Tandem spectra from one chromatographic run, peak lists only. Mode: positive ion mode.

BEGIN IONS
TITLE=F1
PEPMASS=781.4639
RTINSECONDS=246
229.155 999
215.140 429
244.130 418
326.210 406
230.115 388
383.230 372
183.151 361
217.125 337
211.144 336
263.141 281
344.182 270
337.224 246
213.124 240
199.109 221
201.126 214
198.123 187
286.175 183
116.071 181
155.084 181
120.083 173
197.127 168
360.195 166
END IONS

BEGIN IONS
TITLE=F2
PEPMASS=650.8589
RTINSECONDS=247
230.116 999
201.126 556
337.227 410
183.152 306
365.221 251
173.130 243
300.196 220
217.134 197
229.158 194
213.090 174
231.118 167
155.084 166
211.146 151
428.219 150
244.134 135
245.130 129
252.137 129
136.076 122
594.331 107
197.131 99
226.121 97
235.147 96
END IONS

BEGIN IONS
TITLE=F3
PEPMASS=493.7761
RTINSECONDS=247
217.136 999
136.078 823
155.084 812
116.072 788
245.132 601
229.157 578
337.228 571
183.152 544
235.147 366
252.137 353
399.208 349
120.082 306
171.153 292
110.073 290
211.147 270
240.173 240
365.222 239
127.089 164
263.142 163
129.104 159
400.211 155
184.157 145
END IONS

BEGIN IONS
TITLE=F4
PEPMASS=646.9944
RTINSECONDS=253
428.211 999
120.080 713
229.154 548
110.071 495
183.149 477
331.159 473
195.113 461
326.206 435
266.124 429
419.716 425
211.143 423
226.119 416
217.132 386
278.150 374
245.121 362
323.170 352
116.071 332
199.109 324
235.119 318
315.150 298
500.233 296
244.129 282
END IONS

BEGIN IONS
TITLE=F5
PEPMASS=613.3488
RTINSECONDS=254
245.114 999
201.123 598
197.128 361
183.148 353
342.181 311
212.102 310
211.143 302
230.114 288
583.323 287
116.070 285
296.196 245
217.133 243
110.071 223
120.080 198
455.264 196
229.155 191
422.239 162
169.134 148
246.118 148
136.076 143
559.299 129
259.154 125
END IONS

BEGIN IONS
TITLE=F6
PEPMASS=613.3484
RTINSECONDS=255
199.144 999
344.181 840
171.149 785
227.103 750
583.323 723
342.180 519
199.108 467
455.264 456
245.120 427
217.133 293
197.129 284
584.322 280
120.081 279
229.118 277
427.270 215
169.133 212
472.289 202
201.123 188
345.183 178
195.113 163
358.212 154
555.328 154
END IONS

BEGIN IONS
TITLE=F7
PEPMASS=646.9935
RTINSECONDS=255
428.213 999
331.161 757
120.080 719
226.118 631
110.071 564
229.154 527
278.150 491
395.226 455
363.175 411
296.160 378
183.148 359
215.139 342
244.128 330
115.087 325
323.170 323
628.292 314
266.122 296
195.114 291
607.828 281
211.143 280
230.111 271
419.722 270
END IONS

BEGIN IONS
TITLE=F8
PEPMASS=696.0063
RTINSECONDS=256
428.214 999
226.118 539
331.160 519
120.081 405
229.154 397
344.181 348
230.111 336
227.102 332
217.084 321
278.151 315
217.132 288
183.149 269
323.170 245
245.124 243
429.213 243
244.129 242
110.071 230
199.110 226
363.176 222
235.118 221
216.097 213
296.161 208
END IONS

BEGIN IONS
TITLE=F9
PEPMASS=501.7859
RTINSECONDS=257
229.155 999
185.164 517
217.134 419
136.076 360
245.128 315
155.082 306
213.159 254
286.176 241
383.227 226
261.124 172
120.082 165
127.087 152
230.157 147
233.128 134
399.202 123
183.150 122
408.191 84
86.097 82
268.165 77
218.136 72
186.168 62
211.143 62
END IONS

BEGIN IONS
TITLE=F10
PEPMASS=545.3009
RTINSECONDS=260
229.154 999
173.130 673
201.123 548
155.081 372
383.228 358
245.126 346
211.106 333
286.175 323
120.081 294
217.133 283
238.096 273
266.094 248
300.190 245
116.071 225
136.077 222
200.140 197
183.148 195
197.126 189
110.071 180
298.179 174
233.128 170
326.136 159
END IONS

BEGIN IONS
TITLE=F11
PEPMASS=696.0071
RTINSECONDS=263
428.213 999
245.114 723
331.162 616
226.118 523
195.114 361
215.138 352
120.080 346
278.149 318
229.153 302
429.214 267
199.107 259
583.325 250
342.179 248
217.135 240
212.139 230
323.169 229
296.158 229
183.150 217
200.138 211
263.139 205
285.102 204
388.169 198
END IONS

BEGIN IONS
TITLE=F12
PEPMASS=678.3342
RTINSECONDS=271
325.140 999
211.144 630
183.149 555
353.135 460
326.207 262
326.142 214
229.154 152
258.062 144
116.071 131
450.187 119
354.138 94
240.051 93
184.152 67
212.148 67
451.191 44
327.147 41
327.208 40
563.269 40
678.336 29
217.134 29
244.130 28
535.274 28
END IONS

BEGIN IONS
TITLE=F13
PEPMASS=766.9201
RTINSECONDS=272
409.207 999
344.180 848
508.275 660
583.321 610
381.212 519
227.102 451
169.133 441
310.139 338
455.262 303
342.180 250
480.281 242
199.107 231
584.325 228
245.126 205
410.211 188
197.128 183
509.278 173
120.081 170
607.343 163
229.117 152
292.128 139
345.183 138
END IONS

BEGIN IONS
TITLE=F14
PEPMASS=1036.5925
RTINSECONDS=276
344.180 999
583.322 277
227.102 226
926.491 212
345.185 208
927.495 160
584.326 122
455.263 109
472.237 99
342.181 91
229.119 91
199.108 86
247.129 77
472.284 67
751.439 62
928.499 59
530.295 56
585.320 55
428.211 51
531.274 45
326.174 44
638.348 43
END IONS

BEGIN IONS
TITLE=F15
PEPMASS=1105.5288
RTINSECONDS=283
1105.528 999
344.180 142
326.205 93
583.321 80
1085.548 76
308.195 72
1084.552 70
345.184 49
926.486 49
827.420 46
227.104 45
199.103 43
211.145 43
472.242 41
428.207 38
230.158 38
245.114 38
217.133 37
638.358 37
1061.491 36
1033.610 35
397.222 35
END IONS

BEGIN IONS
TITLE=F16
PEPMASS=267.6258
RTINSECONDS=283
167.060 999
185.071 607
110.071 367
168.065 220
140.050 218
212.082 117
195.056 95
186.073 63
227.114 60
194.069 56
213.067 49
178.132 47
188.119 38
120.078 35
166.977 33
95.059 32
121.067 32
105.072 32
181.079 31
181.108 31
247.121 31
86.100 29
END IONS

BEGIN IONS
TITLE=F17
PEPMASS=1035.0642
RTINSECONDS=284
245.112 999
827.425 325
583.321 309
344.182 274
584.322 269
828.430 203
638.351 186
1032.608 180
455.265 171
246.115 157
345.182 156
848.451 132
519.287 125
229.154 123
926.482 121
555.329 113
537.294 109
227.101 104
342.178 98
331.156 92
199.111 86
829.431 86
END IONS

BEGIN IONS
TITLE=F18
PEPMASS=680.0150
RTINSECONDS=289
229.155 999
527.282 948
235.120 709
110.070 679
266.124 667
363.178 663
296.164 635
120.081 619
558.282 592
278.150 580
420.213 504
86.097 493
226.119 490
211.147 453
395.228 430
136.076 417
244.128 417
468.249 412
195.111 400
155.082 387
245.110 378
199.108 373
END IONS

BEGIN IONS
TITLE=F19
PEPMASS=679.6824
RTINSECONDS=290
419.720 999
120.082 925
278.148 901
266.121 885
229.152 866
527.282 784
323.172 710
226.118 692
110.071 657
183.149 588
101.071 570
528.280 570
607.824 567
245.128 548
296.154 522
558.284 522
468.249 506
212.137 501
315.151 488
84.043 435
363.174 424
298.176 419
END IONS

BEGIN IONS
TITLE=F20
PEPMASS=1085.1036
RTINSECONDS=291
344.180 999
1083.550 648
638.346 398
583.320 377
227.103 322
926.493 270
1032.608 198
199.107 185
927.497 181
345.182 180
312.152 163
337.220 156
1033.613 151
472.235 141
183.151 135
365.218 131
342.180 128
455.262 123
519.294 123
928.492 116
848.446 115
229.154 114
END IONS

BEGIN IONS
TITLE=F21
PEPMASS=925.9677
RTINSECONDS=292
341.180 999
229.157 424
342.183 324
244.127 305
230.110 300
344.183 266
266.122 242
215.138 235
925.963 199
501.269 181
583.318 174
360.188 168
673.334 168
923.013 164
527.262 159
245.119 152
186.123 149
363.185 146
440.261 143
389.217 140
839.430 138
795.461 134
END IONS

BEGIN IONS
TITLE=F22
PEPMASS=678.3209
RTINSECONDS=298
325.129 999
183.149 565
353.124 543
211.144 492
326.131 217
226.119 209
450.179 195
326.205 188
296.159 186
363.179 174
527.278 174
205.119 173
323.172 151
266.124 137
116.072 123
628.293 120
217.127 116
229.153 115
354.125 109
155.092 108
258.053 105
419.718 103
END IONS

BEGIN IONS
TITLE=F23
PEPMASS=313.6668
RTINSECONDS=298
273.135 999
188.045 752
206.055 507
116.070 443
274.137 363
231.126 323
205.073 285
160.049 170
146.037 161
110.072 160
111.078 132
207.062 127
217.071 122
156.078 120
231.088 120
189.046 118
301.132 107
259.116 106
159.093 102
84.085 96
168.191 91
84.041 83
END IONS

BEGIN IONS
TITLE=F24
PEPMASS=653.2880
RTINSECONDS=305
324.096 999
326.205 541
296.102 519
298.153 505
183.150 393
120.079 272
217.127 269
244.130 261
229.157 243
230.111 234
438.181 234
281.128 213
299.151 211
197.136 200
325.109 197
110.070 195
233.130 195
86.102 189
198.123 188
308.146 184
116.077 180
175.121 179
END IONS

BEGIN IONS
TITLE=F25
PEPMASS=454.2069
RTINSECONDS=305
280.143 999
213.066 433
251.150 258
281.145 241
286.150 192
185.070 188
110.072 184
215.134 181
120.078 180
129.102 180
308.139 168
287.171 163
363.222 148
421.278 145
191.084 143
300.151 143
435.218 143
155.082 141
272.873 138
86.113 126
86.096 125
84.047 123
END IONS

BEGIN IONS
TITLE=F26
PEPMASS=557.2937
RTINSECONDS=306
263.138 999
360.189 877
280.139 565
295.162 565
110.071 369
129.102 339
324.130 328
136.076 318
264.140 311
361.193 286
116.073 277
195.111 270
120.080 258
212.081 254
257.159 254
197.130 247
226.122 242
166.064 240
167.115 228
557.288 228
277.137 212
278.147 210
END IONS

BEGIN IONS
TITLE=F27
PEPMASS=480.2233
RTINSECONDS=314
266.128 999
267.132 167
129.103 142
266.093 135
238.098 125
248.116 111
167.060 104
213.069 94
294.127 84
120.083 73
185.069 65
187.104 60
267.095 60
320.202 59
212.143 58
229.091 55
268.135 55
130.103 54
195.053 53
249.118 53
421.196 51
210.086 50
END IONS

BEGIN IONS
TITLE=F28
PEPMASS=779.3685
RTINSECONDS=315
308.138 999
280.144 592
309.142 194
226.119 112
472.237 112
281.148 82
230.114 52
473.244 43
326.203 40
375.190 33
155.094 31
282.147 30
227.129 29
229.111 28
474.249 27
455.219 27
314.171 26
662.305 25
357.164 25
211.141 24
245.112 24
540.690 24
END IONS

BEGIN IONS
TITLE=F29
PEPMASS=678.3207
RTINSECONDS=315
325.129 999
183.149 790
211.144 613
353.124 587
326.131 268
326.205 260
258.054 215
266.128 200
450.173 194
240.041 190
229.153 162
116.070 155
184.150 153
212.142 139
354.126 137
430.235 123
235.114 112
110.072 99
527.291 99
217.120 80
526.291 74
207.118 74
END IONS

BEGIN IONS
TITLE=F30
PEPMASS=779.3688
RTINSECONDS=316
308.138 999
280.143 611
472.236 201
309.140 181
226.118 140
281.146 131
455.212 106
198.125 85
473.237 80
167.061 68
357.178 68
115.086 67
375.190 46
230.109 43
743.269 41
312.045 40
227.123 39
116.070 39
282.200 38
426.235 38
695.346 37
308.195 34
END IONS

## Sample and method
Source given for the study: environmental samples
MS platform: maXis
Study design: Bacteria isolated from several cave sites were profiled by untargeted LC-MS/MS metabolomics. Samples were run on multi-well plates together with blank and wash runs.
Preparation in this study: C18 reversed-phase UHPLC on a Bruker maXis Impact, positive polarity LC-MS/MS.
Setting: cave
Material: bacterial isolate
Project: Cave Bacteria Metabolic Profiling
